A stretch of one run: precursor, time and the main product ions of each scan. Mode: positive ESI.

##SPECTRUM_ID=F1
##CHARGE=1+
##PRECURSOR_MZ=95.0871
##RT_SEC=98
mz           int
49.975       9
50.985       100
52.999       59
55.014       58
64.996       28
67.009       15
76.993       49
79.009       36

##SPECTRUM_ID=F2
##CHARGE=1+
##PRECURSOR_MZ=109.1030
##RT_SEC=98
mz           int
50.984       85
51.990       22
54.007       28
54.976       20
55.013       26
56.007       4
64.995       50
65.999       26
67.013       31
76.994       100
77.020       3
79.009       13
96.003       7

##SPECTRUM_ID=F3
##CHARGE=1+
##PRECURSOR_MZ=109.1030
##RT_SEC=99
mz           int
50.984       45
53.000       73
53.993       23
64.995       100
66.001       7
67.008       27
68.016       29
76.994       81
78.093       3
79.012       69
91.007       29
94.994       31

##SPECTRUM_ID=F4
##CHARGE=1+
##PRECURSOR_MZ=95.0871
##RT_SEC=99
mz           int
50.984       100
53.001       33
55.016       57
60.965       7
62.980       15
63.900       10
64.996       7
67.011       7
76.988       14
77.998       6
78.997       6
79.011       12

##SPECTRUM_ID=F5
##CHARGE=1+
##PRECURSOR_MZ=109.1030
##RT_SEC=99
mz           int
50.983       21
51.992       28
52.907       9
52.998       37
55.011       15
55.894       12
64.997       27
65.999       15
67.013       100
68.014       26
73.973       5
76.994       66
79.009       27
92.012       24

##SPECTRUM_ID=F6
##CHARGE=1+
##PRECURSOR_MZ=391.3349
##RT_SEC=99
mz           int
54.977       30
55.015       51
56.008       27
67.011       83
69.026       34
76.995       29
79.010       38
81.024       100
91.008       46
93.024       32
95.038       35
105.022      24
107.000      27
107.039      25
128.012      18
129.020      31
131.036      43
135.047      19

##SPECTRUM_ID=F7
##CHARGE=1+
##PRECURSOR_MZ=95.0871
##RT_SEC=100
mz           int
50.985       100
51.988       4
52.999       54
55.011       10
62.982       14
64.997       34
66.003       13
76.996       42
79.010       5
80.011       15

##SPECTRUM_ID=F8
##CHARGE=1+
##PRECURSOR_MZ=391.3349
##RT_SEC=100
mz           int
55.014       83
67.011       100
68.991       14
69.026       41
76.994       24
79.009       52
80.989       22
81.026       40
83.040       16
91.007       56
93.024       34
95.036       14
105.021      38
107.001      26
117.017      16
121.051      15
131.033      27
147.063      14

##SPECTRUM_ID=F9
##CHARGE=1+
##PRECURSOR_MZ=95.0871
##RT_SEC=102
mz           int
49.975       44
50.983       100
52.998       18
55.014       38
55.893       4
56.016       24
60.968       3
62.982       16
64.995       23
67.013       48
70.022       16
76.992       20
79.011       19
80.007       27
83.088       9
83.955       5

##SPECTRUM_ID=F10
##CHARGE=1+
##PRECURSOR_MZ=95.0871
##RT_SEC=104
mz           int
49.975       15
50.984       100
51.983       26
52.998       4
55.013       40
68.016       7
77.999       9

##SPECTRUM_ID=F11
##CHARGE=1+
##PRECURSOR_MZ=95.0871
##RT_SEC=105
mz           int
49.974       22
50.983       100
51.991       42
52.998       11
54.002       31
55.014       50
60.965       15
76.994       49
77.084       4
79.009       27
81.006       4

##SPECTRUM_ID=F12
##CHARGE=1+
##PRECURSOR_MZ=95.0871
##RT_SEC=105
mz           int
49.976       27
50.984       100
51.986       16
53.001       8
55.013       15
55.036       4
60.965       7
64.999       3
67.011       16
76.996       6

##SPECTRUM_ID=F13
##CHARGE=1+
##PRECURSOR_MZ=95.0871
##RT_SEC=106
mz           int
49.976       22
50.983       100
51.988       4
52.999       48
55.013       55
56.017       11
64.998       10
65.997       4
67.010       12
76.993       37
77.026       4
79.007       8

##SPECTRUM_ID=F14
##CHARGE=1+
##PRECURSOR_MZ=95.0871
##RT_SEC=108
mz           int
49.975       15
50.982       62
51.990       30
54.001       17
55.013       100
64.995       30
67.010       6
76.992       73
77.994       9
80.002       14

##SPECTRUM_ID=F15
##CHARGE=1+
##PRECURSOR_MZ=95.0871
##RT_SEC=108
mz           int
50.982       100
51.988       99
52.999       45
54.980       10
55.015       49
64.996       31
67.013       23
68.019       10
76.992       90
77.996       21
79.010       16

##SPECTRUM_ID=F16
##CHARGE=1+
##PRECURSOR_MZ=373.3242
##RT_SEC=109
mz           int
55.014       42
67.012       100
76.993       23
79.009       58
80.006       28
81.025       41
82.021       18
91.007       46
93.023       44
95.002       17
95.040       42
105.020      19
107.038      21
117.020      35
119.035      26
129.020      19
131.034      35
141.017      20

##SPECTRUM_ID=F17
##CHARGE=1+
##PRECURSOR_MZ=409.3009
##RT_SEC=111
mz           int
55.014       82
56.010       19
67.011       100
69.026       20
79.010       77
81.024       75
91.007       70
93.023       58
95.038       74
105.023      34
107.035      20
109.052      20
115.005      22
117.023      21
119.037      18
129.019      14
131.035      20
133.051      15

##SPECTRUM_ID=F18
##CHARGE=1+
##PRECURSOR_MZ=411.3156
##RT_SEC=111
mz           int
55.014       31
57.029       23
67.011       100
68.014       10
69.026       16
76.993       12
79.008       47
81.024       66
91.007       40
93.023       36
95.001       19
95.038       48
105.022      27
108.036      12
109.051      24
121.053      9
131.032      12
133.049      11

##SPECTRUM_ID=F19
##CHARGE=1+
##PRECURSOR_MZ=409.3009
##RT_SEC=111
mz           int
54.977       13
55.013       49
56.009       19
67.011       100
69.026       32
79.009       44
81.024       95
83.039       16
91.006       96
93.021       27
95.001       14
95.038       63
105.021      28
107.035      22
119.036      21
131.032      27
148.059      14
157.048      13

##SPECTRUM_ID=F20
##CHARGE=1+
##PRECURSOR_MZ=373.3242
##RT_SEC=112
mz           int
54.978       28
55.015       93
56.011       36
67.011       100
70.028       30
72.039       27
76.994       28
79.008       56
81.025       93
91.007       51
93.022       60
94.023       30
95.041       23
105.022      38
107.002      48
107.037      33
119.035      40
131.033      41

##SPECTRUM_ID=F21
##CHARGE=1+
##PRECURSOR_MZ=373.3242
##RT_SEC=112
mz           int
52.998       19
54.976       20
55.014       58
67.011       91
69.026       29
79.009       51
80.007       16
81.025       100
83.039       29
91.007       64
93.022       56
95.038       33
105.022      50
109.053      21
117.019      26
119.036      28
129.020      15
131.035      29

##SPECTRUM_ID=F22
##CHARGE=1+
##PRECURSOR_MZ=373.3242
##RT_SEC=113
mz           int
55.014       46
56.011       18
64.996       18
67.012       100
79.009       70
81.025       91
91.006       52
93.022       35
95.039       47
105.021      30
107.000      24
115.004      23
119.037      21
120.030      17
131.035      28
133.047      20
143.032      24
145.011      17

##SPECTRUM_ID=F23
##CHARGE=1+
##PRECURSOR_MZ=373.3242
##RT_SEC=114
mz           int
54.977       10
55.014       50
67.011       100
69.026       15
76.994       26
79.009       26
80.012       13
81.024       35
91.007       36
93.023       17
95.038       29
105.021      39
107.001      18
107.038      13
120.028      10
131.036      14
133.049      14
145.047      11

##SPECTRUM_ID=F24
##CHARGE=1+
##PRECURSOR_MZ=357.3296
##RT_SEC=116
mz           int
55.015       33
56.009       16
67.011       100
76.993       11
79.009       96
81.024       56
91.007       69
93.022       43
95.000       11
95.039       32
105.021      47
106.019      14
109.054      11
117.019      29
119.036      26
129.019      16
130.024      14
131.034      18

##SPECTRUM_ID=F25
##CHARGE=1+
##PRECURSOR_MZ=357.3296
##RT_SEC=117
mz           int
55.014       42
67.011       100
69.027       8
76.993       15
79.009       75
81.024       39
91.008       76
93.023       31
105.021      31
107.035      12
117.020      29
119.034      8
128.012      17
129.019      29
130.024      8
131.035      29
133.048      8
143.032      21

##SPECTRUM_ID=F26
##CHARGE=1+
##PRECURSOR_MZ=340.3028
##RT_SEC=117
mz           int
55.014       35
56.010       13
67.012       52
79.009       40
81.024       53
91.007       100
93.022       18
95.037       31
105.021      26
106.029      16
115.004      16
117.020      40
120.030      19
128.013      15
129.017      66
131.035      32
143.037      17
169.045      10

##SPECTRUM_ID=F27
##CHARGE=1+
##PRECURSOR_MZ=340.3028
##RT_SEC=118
mz           int
55.014       21
56.008       13
67.011       58
69.026       15
76.993       26
79.008       53
80.010       12
81.024       29
91.007       100
93.022       40
95.038       19
105.021      32
117.020      31
128.010      18
129.020      30
130.021      17
131.033      37
145.049      10

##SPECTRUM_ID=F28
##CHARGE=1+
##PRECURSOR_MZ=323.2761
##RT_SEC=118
mz           int
55.014       53
67.011       40
79.009       54
81.024       41
91.007       100
93.022       21
105.020      34
115.003      26
117.019      66
119.036      18
128.010      30
129.019      79
130.023      17
131.033      52
143.031      39
145.049      27
157.045      20
169.050      19

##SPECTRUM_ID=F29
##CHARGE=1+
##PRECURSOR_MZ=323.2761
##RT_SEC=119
mz           int
55.015       84
67.012       100
69.026       34
79.009       67
81.024       73
91.006       81
93.022       47
105.022      64
117.021      55
119.034      25
128.013      32
129.020      78
130.025      30
131.034      75
143.032      67
144.037      24
155.030      26
157.050      21

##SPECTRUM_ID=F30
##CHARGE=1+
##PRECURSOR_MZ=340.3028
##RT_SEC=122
mz           int
55.014       59
67.011       81
69.025       27
76.995       29
79.008       100
81.024       36
91.007       91
93.022       45
94.017       34
95.035       25
105.021      38
115.003      26
117.019      64
121.050      21
128.012      35
129.019      55
130.021      40
131.033      41

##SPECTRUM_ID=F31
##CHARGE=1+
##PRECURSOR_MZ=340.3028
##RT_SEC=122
mz           int
55.015       57
56.008       37
67.011       74
69.027       22
76.996       19
79.009       71
81.024       30
91.007       100
93.022       59
95.039       20
105.021      31
115.003      17
117.021      47
128.011      27
129.020      48
131.035      41
141.017      14
145.047      15

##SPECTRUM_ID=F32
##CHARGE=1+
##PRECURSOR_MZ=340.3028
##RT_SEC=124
mz           int
55.013       30
67.012       87
70.021       13
76.993       25
79.009       58
81.025       47
91.007       100
93.020       36
95.036       14
105.021      43
106.024      13
117.022      41
118.024      13
119.036      19
129.018      17
130.023      14
131.033      37
145.050      13

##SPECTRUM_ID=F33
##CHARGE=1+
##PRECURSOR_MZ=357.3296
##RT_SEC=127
mz           int
55.014       49
67.012       86
69.026       15
76.994       20
79.010       65
80.011       8
81.024       31
91.007       100
93.022       38
95.040       28
105.021      41
117.020      30
119.035      16
128.013      8
129.017      18
131.033      22
143.032      7
145.048      13

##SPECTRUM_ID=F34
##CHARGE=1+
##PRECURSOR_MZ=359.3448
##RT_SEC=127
mz           int
52.998       7
55.015       29
67.011       67
69.027       13
76.993       20
79.009       44
81.026       56
91.007       100
93.022       48
95.038       34
105.023      34
109.049      13
117.019      21
119.036      19
129.017      7
130.025      8
131.033      23
159.062      9

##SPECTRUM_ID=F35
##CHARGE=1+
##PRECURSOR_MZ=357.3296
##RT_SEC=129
mz           int
55.014       42
67.012       84
76.994       21
79.009       68
81.025       50
91.007       100
92.011       10
93.022       35
95.038       30
105.021      41
115.003      12
117.021      19
119.035      19
128.010      18
129.017      20
131.034      28
143.032      17
145.049      13

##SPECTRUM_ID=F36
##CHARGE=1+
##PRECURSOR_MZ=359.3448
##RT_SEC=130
mz           int
55.013       100
67.012       71
69.027       18
79.009       58
80.014       25
81.025       99
82.027       16
91.007       98
93.021       56
95.038       43
105.020      71
106.021      15
107.036      35
117.019      28
119.034      23
121.053      16
129.017      23
131.033      32

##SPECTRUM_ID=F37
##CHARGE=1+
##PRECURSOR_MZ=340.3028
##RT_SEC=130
mz           int
55.014       77
56.010       24
67.011       82
76.994       30
79.009       64
81.024       53
91.009       100
93.023       56
94.019       25
95.038       35
105.022      41
106.023      15
117.019      32
120.032      18
129.017      37
131.036      32
143.034      20
145.048      33

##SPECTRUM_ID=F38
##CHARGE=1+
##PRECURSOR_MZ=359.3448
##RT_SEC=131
mz           int
55.014       54
67.011       100
69.026       14
76.994       26
79.009       71
80.011       8
81.024       45
91.007       87
92.010       8
93.023       28
94.026       8
95.039       22
105.021      28
107.039      15
117.021      17
119.036      18
131.033      39
174.070      8

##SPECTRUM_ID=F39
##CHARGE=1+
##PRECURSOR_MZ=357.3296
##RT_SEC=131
mz           int
55.014       57
67.011       56
69.025       27
79.009       63
80.013       17
81.025       55
91.007       100
93.023       54
95.037       27
105.021      69
116.012      20
117.021      47
119.035      16
128.009      33
129.019      34
130.025      21
131.032      52
145.046      16

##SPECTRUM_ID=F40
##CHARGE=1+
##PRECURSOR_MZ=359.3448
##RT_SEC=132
mz           int
55.014       58
67.012       100
68.015       9
79.009       52
81.025       31
91.007       72
92.013       9
93.022       27
95.036       17
105.021      42
107.038      8
117.021      23
118.022      8
119.034      11
120.035      8
131.035      29
133.052      8
148.058      7

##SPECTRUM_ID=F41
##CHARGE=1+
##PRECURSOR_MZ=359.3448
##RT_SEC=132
mz           int
55.013       74
67.011       75
69.027       31
76.995       20
79.009       48
81.025       84
91.008       100
92.011       18
93.023       31
95.038       38
105.023      44
107.036      11
117.022      19
119.035      21
129.018      19
131.035      22
143.032      12
146.054      13

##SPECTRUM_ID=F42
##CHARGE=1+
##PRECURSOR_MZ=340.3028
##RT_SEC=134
mz           int
55.014       100
67.012       73
68.015       27
76.993       39
79.009       71
81.025       77
82.020       59
91.008       100
93.024       45
94.019       37
105.023      66
115.006      24
117.019      47
120.033      35
129.017      38
130.025      26
131.035      33
134.047      27

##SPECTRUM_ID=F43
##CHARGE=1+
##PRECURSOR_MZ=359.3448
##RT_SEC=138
mz           int
55.014       46
56.009       20
67.011       100
70.025       8
76.994       16
79.008       65
81.024       51
82.025       8
83.037       9
91.007       65
93.021       41
95.038       23
105.023      27
107.038      14
117.018      23
119.035      17
131.033      41
145.051      9

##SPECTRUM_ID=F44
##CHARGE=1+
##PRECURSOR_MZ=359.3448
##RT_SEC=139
mz           int
55.015       38
67.011       97
69.027       11
76.996       21
79.009       65
81.024       53
83.038       12
91.007       70
93.022       100
95.021       10
95.038       29
105.020      44
107.036      25
117.016      10
119.034      11
120.041      9
121.050      18
145.045      15

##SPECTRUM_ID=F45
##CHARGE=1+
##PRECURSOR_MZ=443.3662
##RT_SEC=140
mz           int
55.013       47
57.029       18
67.011       100
69.026       21
79.009       48
81.024       38
91.007       92
93.022       92
95.038       34
105.021      57
117.019      37
119.035      29
121.051      19
129.018      15
130.024      16
131.033      66
143.033      18
145.048      42

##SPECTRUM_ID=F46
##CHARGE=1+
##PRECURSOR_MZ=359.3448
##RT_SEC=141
mz           int
55.014       38
56.013       9
57.029       12
67.011       100
69.027       25
76.994       24
79.010       73
81.024       70
91.008       76
93.023       62
94.025       10
95.039       31
105.021      52
107.036      28
117.020      28
119.035      10
131.033      31
145.050      25

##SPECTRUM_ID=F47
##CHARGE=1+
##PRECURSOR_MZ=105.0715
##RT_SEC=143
mz           int
49.976       27
50.984       100
51.987       4
64.996       5
76.994       19

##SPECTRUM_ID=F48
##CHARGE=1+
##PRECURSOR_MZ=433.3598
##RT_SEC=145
mz           int
52.963       12
55.014       40
67.012       55
69.026       17
76.995       19
79.010       75
81.025       38
91.008       49
93.023       29
94.019       100
95.038       17
105.022      22
117.020      36
119.036      13
129.020      44
133.049      15
143.034      24
157.050      14

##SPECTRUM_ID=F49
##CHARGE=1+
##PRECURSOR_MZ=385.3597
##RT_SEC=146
mz           int
55.015       35
67.012       86
69.028       12
76.992       18
79.010       100
81.026       79
83.041       13
91.007       83
93.023       98
95.038       26
105.025      24
117.021      19
119.035      27
121.051      21
129.018      20
131.033      23
133.050      18
159.067      20

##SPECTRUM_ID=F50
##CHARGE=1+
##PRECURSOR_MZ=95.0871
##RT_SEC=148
mz           int
49.973       22
50.984       100
52.998       70
55.012       16
60.966       32
65.998       57
76.994       77
91.007       59

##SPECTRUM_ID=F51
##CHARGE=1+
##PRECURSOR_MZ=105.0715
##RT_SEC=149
mz           int
49.976       17
50.984       100
51.987       5
64.996       6
76.994       17

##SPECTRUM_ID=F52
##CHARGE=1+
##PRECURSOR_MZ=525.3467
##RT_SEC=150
mz           int
67.009       39
81.023       29
91.008       23
119.033      26
121.053      21
135.037      25
149.056      24
150.040      100
152.063      23
175.063      36
178.051      23
192.056      40
204.082      23
220.111      28
229.071      29
366.227      30
466.249      43
467.246      32

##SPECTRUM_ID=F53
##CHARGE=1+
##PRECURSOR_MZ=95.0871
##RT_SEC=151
mz           int
49.976       11
50.983       51
51.979       7
51.993       4
52.997       73
55.013       100
56.007       20
59.954       11
64.997       7
66.006       11
67.021       7
76.996       22
77.998       19
79.012       8
80.002       18

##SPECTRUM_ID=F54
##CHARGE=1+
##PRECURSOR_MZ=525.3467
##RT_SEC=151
mz           int
68.989       51
69.027       45
81.024       54
83.040       47
93.021       44
95.037       100
96.031       45
107.037      47
124.026      52
149.055      97
159.060      64
162.040      52
178.063      55
192.059      92
202.070      54
206.098      44
243.095      45
466.247      45

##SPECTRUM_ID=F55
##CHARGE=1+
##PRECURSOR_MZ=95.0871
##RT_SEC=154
mz           int
49.976       14
50.984       100
51.899       76
52.997       90
55.014       53
56.901       34
56.925       23
64.998       75
68.006       66
76.993       79
78.001       63
79.006       69
80.006       27

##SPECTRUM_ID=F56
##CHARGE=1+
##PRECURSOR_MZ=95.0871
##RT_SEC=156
mz           int
49.978       27
50.983       58
51.990       16
53.000       100
60.965       12
64.996       46
76.993       23
79.006       47
81.012       33
82.019       9

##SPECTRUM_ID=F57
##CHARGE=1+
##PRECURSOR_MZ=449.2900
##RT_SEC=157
mz           int
55.013       70
67.011       65
69.025       40
79.009       87
81.023       100
83.011       34
91.006       65
93.019       54
95.038       80
105.019      62
108.033      66
119.034      68
129.024      38
133.047      43
135.024      38
185.035      39
376.191      32
387.232      73

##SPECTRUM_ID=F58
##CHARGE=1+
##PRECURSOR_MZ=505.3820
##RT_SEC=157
mz           int
55.014       36
67.012       54
69.028       14
79.011       73
81.025       40
91.009       100
93.023       33
94.018       13
95.040       21
105.022      30
107.037      26
115.007      12
117.020      37
119.036      21
129.020      35
131.036      28
138.003      64
166.034      62

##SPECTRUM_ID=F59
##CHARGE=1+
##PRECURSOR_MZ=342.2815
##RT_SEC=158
mz           int
55.014       61
56.009       22
67.012       100
76.994       22
79.009       71
80.004       13
81.025       49
91.008       67
93.022       25
95.038       13
105.022      53
107.001      15
117.020      31
128.013      12
131.034      31
132.033      17
145.012      15
145.049      16

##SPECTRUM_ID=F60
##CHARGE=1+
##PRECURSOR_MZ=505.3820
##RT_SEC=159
mz           int
55.014       76
67.012       60
76.993       16
79.009       31
81.025       88
91.007       63
93.021       45
95.037       35
96.040       20
105.022      42
107.038      18
117.021      21
119.034      26
131.033      26
138.003      100
145.046      21
166.032      74
166.067      19

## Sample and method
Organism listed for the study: Marine sponges, algae and tunicates
Study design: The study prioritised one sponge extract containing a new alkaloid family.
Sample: extract: n-BuOH partition of EtOH extract; material: marine sponge n-BuOH extract; method: UPLC-QTOF MS/MS, Agilent 6545
Data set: Marine Specimens Lab
Repository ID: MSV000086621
